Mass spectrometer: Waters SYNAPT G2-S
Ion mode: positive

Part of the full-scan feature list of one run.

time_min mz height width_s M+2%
15.60 814.6391 8.1e2 32 -
15.60 372.1005 7.6e2 137 -
15.60 793.7090 7.3e2 32 -
15.60 787.6223 7.3e2 24 -
15.60 132.1020 6.5e2 170 -
15.60 111.0923 6.4e2 92 -
15.60 740.6733 6.4e2 20 -
15.60 833.7241 5.9e2 20 -
15.60 233.9141 5.3e2 85 -
15.60 192.9799 5.2e2 102 -
15.60 122.9811 5.1e2 28 -
15.60 799.6214 4.6e2 17 -
15.60 797.6594 4.3e2 15 -
15.60 776.6317 4.3e2 25 -
15.60 191.0555 4.3e2 65 -
15.60 838.7391 4.2e2 17 -
15.68 801.6323 1.4e3 25 -
15.68 800.2422 1.3e3 40 -
15.68 790.6337 9.6e2 28 -
15.68 839.6509 8.9e2 20 -
15.68 504.1092 8.4e2 37 -
15.68 754.6872 8.3e2 33 -
15.68 766.6904 7.2e2 57 -
15.68 819.7194 6.2e2 20 -
15.68 792.6951 6.0e2 41 -
15.68 235.9125 5.6e2 77 -
15.68 825.6862 5.4e2 17 -
15.68 811.6785 3.8e2 28 -
15.74 400.9829 1.3e3 139 -
15.74 827.6482 1.2e3 25 -
15.74 813.6370 8.9e2 32 -
15.74 813.6932 8.8e2 28 -
15.74 775.6165 8.1e2 28 -
15.74 286.9882 6.9e2 90 -
15.74 773.6613 6.9e2 20 -
15.74 818.7099 6.0e2 20 -
15.74 195.1129 5.9e2 65 -
15.74 301.0036 5.7e2 147 -
15.74 248.0582 5.6e2 65 -
15.74 149.0453 4.1e2 33 -
15.74 402.9621 3.7e2 45 -
15.80 328.9638 1.1e3 53 -
15.80 787.6768 1.0e3 32 -
15.80 523.4698 1.0e3 49 -
15.80 792.7085 8.4e2 41 -
15.80 209.9147 8.0e2 77 -
15.80 549.4860 7.8e2 28 -
15.80 826.6905 7.0e2 24 -
15.80 269.9772 6.8e2 85 -
15.80 840.7150 6.2e2 28 -
15.80 832.7312 4.3e2 20 -
15.80 759.6487 3.9e2 62 -
15.80 146.9802 3.1e2 20 -
15.88 829.7190 1.3e3 28 -
15.88 839.7706 1.2e3 20 -
15.88 818.6818 1.1e3 35 -
15.88 267.9986 8.6e2 139 -
15.88 208.0324 7.7e2 52 -
15.88 120.9822 6.6e2 100 -
15.88 252.9395 6.2e2 73 -
15.88 816.7117 5.8e2 32 -
15.88 575.5041 5.3e2 60 -
15.88 475.0002 5.3e2 69 -
15.88 151.8617 4.7e2 77 -
15.88 509.4551 4.3e2 24 -
15.88 563.4996 3.7e2 28 -
15.94 815.6977 1.3e3 49 -
15.94 841.7177 1.3e3 20 -
15.94 537.4849 1.1e3 28 -
15.94 603.5299 1.0e3 28 -
15.94 237.0792 7.8e2 167 -
15.94 552.5002 7.8e2 28 -
15.94 668.6150 7.0e2 45 -
15.94 445.1160 5.5e2 28 -
15.94 601.5178 5.3e2 28 -
15.94 209.0296 5.2e2 48 -
15.94 210.9906 5.2e2 125 -
15.94 281.0134 4.5e2 32 -
16.02 577.5166 1.3e3 32 -
16.02 843.7376 8.7e2 32 -
16.02 223.0271 7.5e2 117 -
16.02 265.0193 6.1e2 149 -
16.02 179.0355 4.4e2 73 -
16.02 830.7121 4.1e2 28 -
16.02 267.9684 3.3e2 25 -
16.08 815.7099 1.0e3 24 -
16.08 211.9125 8.1e2 65 -
16.08 830.7279 7.3e2 48 -
16.16 565.5172 7.6e2 28 -
16.16 250.9409 7.5e2 70 -
16.16 539.1568 5.0e2 24 -
16.16 579.5325 4.9e2 50 -
16.16 147.0656 4.0e2 122 -
16.16 523.6007 3.9e2 28 -
16.16 335.1243 2.9e2 40 -
16.22 429.2380 7.9e2 57 -
16.22 283.0299 6.3e2 49 -
16.22 167.1539 5.8e2 134 -
16.22 162.0085 4.8e2 45 -
16.22 399.2475 4.7e2 45 -
16.22 371.2281 4.4e2 32 -
16.22 540.1584 3.6e2 20 -
16.22 445.0824 3.4e2 73 -
16.22 125.0590 3.2e2 28 -
16.22 187.1265 3.1e2 44 -
16.27 838.7872 1.4e3 20 -
16.27 344.9915 6.3e2 163 -
16.27 540.4430 3.9e2 69 -
16.27 254.9752 3.8e2 37 -
16.27 701.4039 3.1e2 32 -
16.35 282.9931 7.5e2 142 -
16.35 358.0669 6.6e2 162 -
16.35 222.0843 6.4e2 97 -
16.35 308.0248 5.6e2 146 -
16.35 608.3836 4.3e2 40 -
16.35 415.2521 4.0e2 33 -
16.35 228.1036 3.8e2 33 -
16.41 802.2403 1.2e3 52 -
16.41 522.5952 1.1e3 101 -
16.41 801.2294 1.0e3 32 -
16.41 539.1617 9.4e2 167 -
16.41 363.3088 6.4e2 450 -
16.41 239.1479 6.4e2 17 -
16.41 380.2933 5.8e2 248 -
16.41 207.1490 5.4e2 150 -
16.41 236.1643 4.9e2 137 -
16.41 261.1962 4.3e2 65 -
16.41 299.1604 2.9e2 33 -
16.41 155.1180 2.8e2 40 -
16.49 764.2137 9.8e2 174 -
16.49 182.1897 8.8e2 25 -
16.49 372.0652 6.7e2 82 -
16.49 224.1639 5.5e2 102 -
16.49 696.6461 5.4e2 65 -
16.49 445.1204 5.2e2 37 -
16.49 135.0803 4.1e2 28 -
16.49 225.0410 3.6e2 20 -
16.55 614.1865 1.1e3 45 -
16.55 457.2707 5.7e2 170 -
16.55 787.6069 5.2e2 107 -
16.55 401.9852 5.0e2 129 -
16.55 252.1958 4.9e2 134 -
16.55 198.1847 4.4e2 33 -
16.55 401.2348 3.9e2 64 -
16.63 291.9935 9.5e2 105 -
16.63 152.1071 8.6e2 215 -
16.63 834.7508 6.8e2 49 -
16.63 373.0619 6.6e2 70 -
16.63 290.1742 6.0e2 73 -
16.63 577.1238 5.4e2 162 -
16.63 196.1682 5.0e2 35 -
16.63 282.2092 4.4e2 33 -
16.63 788.6168 4.2e2 45 -
16.63 187.1270 2.7e2 25 -
16.69 102.0914 1.1e3 122 -
16.69 371.1004 1.0e3 157 -
16.69 298.0463 7.8e2 57 -
16.69 164.1067 4.6e2 149 -
16.69 793.6754 4.4e2 24 -
16.69 814.6351 3.6e2 32 -
16.75 489.0524 8.3e2 77 -
16.75 845.6998 7.6e2 20 -
16.75 836.7515 6.5e2 60 -
16.75 564.3552 4.0e2 109 -
16.75 215.1269 3.9e2 20 -
16.75 306.2150 3.8e2 32 -
16.75 827.6618 2.4e2 28 -
16.83 710.2024 1.1e3 101 -
16.83 359.0081 7.5e2 73 -
16.83 224.1656 6.9e2 53 -
16.83 149.0597 6.6e2 110 -
16.83 151.0970 5.7e2 114 -
16.83 194.1160 4.2e2 40 -
16.83 182.1729 4.0e2 57 -
16.83 239.1759 3.9e2 73 -
16.89 519.1369 1.1e3 137 -
16.89 138.0913 9.3e2 232 -
16.89 251.0464 8.5e2 184 -
16.89 307.2001 8.2e2 69 -
16.89 238.1804 5.6e2 89 -
16.89 212.1644 5.3e2 134 -
16.89 191.0007 4.9e2 211 -
16.89 282.2043 4.6e2 102 -
16.89 765.2131 2.9e2 24 -
16.97 822.7546 9.3e2 25 -
16.97 163.0753 7.1e2 259 -
16.97 764.5387 5.1e2 102 -
16.97 820.7416 5.1e2 49 -
16.97 600.4636 4.9e2 89 -
16.97 788.6055 4.0e2 45 -
16.97 252.2067 3.3e2 42 -
17.02 615.1782 6.9e2 98 -
17.02 688.5176 6.4e2 20 -
17.02 552.6334 5.9e2 139 -
17.02 199.1800 5.9e2 60 -
17.02 371.3267 4.5e2 57 -
17.02 607.3890 4.2e2 78 -
17.02 209.0299 3.9e2 40 -
17.02 427.3898 3.6e2 37 -
17.02 355.2155 3.0e2 40 -
